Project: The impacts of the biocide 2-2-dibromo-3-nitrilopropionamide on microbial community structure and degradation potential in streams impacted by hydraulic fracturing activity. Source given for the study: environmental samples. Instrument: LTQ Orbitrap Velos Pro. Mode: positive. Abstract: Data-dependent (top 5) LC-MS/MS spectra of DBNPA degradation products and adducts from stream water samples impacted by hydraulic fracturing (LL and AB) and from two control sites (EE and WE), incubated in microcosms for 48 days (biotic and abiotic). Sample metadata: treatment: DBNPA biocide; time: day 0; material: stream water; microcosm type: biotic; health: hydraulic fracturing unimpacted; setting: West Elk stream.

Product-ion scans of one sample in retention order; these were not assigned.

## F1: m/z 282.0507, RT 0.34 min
150.077|100 237.980|17 236.001|11 238.017|10 182.045|9 254.021|6 136.006|6

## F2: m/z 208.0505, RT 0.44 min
196.920|100 136.005|28 178.909|27 142.019|15 206.035|8 181.230|7 104.975|7 194.049|7 51.951|7 163.997|7 163.209|7 168.155|7 113.016|6 115.068|6 103.017|6 194.944|6 68.055|5

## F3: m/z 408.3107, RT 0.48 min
390.911|100 318.792|25 363.253|24 322.124|7 117.995|6 389.805|6 361.858|6 120.023|6 363.866|5 251.046|5

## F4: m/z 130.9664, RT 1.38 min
112.956|100 130.966|59 120.024|15 89.940|4

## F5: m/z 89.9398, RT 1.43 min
77.999|100 87.004|54 82.996|48 68.993|8 61.030|6 73.985|6 75.099|5 87.098|5

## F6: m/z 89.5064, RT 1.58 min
77.999|100 82.997|60 87.004|48 68.993|12 77.001|4

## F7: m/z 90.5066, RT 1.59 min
77.999|100 87.004|59 82.996|58 88.004|47 78.999|44 83.997|22 68.993|17 72.937|14 69.031|5 83.040|5 73.885|5 85.963|4

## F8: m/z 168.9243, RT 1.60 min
120.024|100 168.925|20 138.034|13 125.974|4

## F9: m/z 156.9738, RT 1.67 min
120.024|100 138.964|57 156.974|51 94.966|25 112.976|8 138.034|8 122.972|5 115.964|4 126.955|4 111.984|4

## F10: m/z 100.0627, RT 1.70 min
80.993|100 71.049|8 91.948|7 81.070|4 78.996|4

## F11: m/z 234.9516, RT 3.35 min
234.952|100 216.941|79 120.024|25 179.107|16 193.907|7 207.985|4

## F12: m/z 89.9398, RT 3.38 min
77.999|100 82.996|57 87.004|51 68.994|10 71.070|5 69.924|5 52.054|5 81.878|4 66.961|4
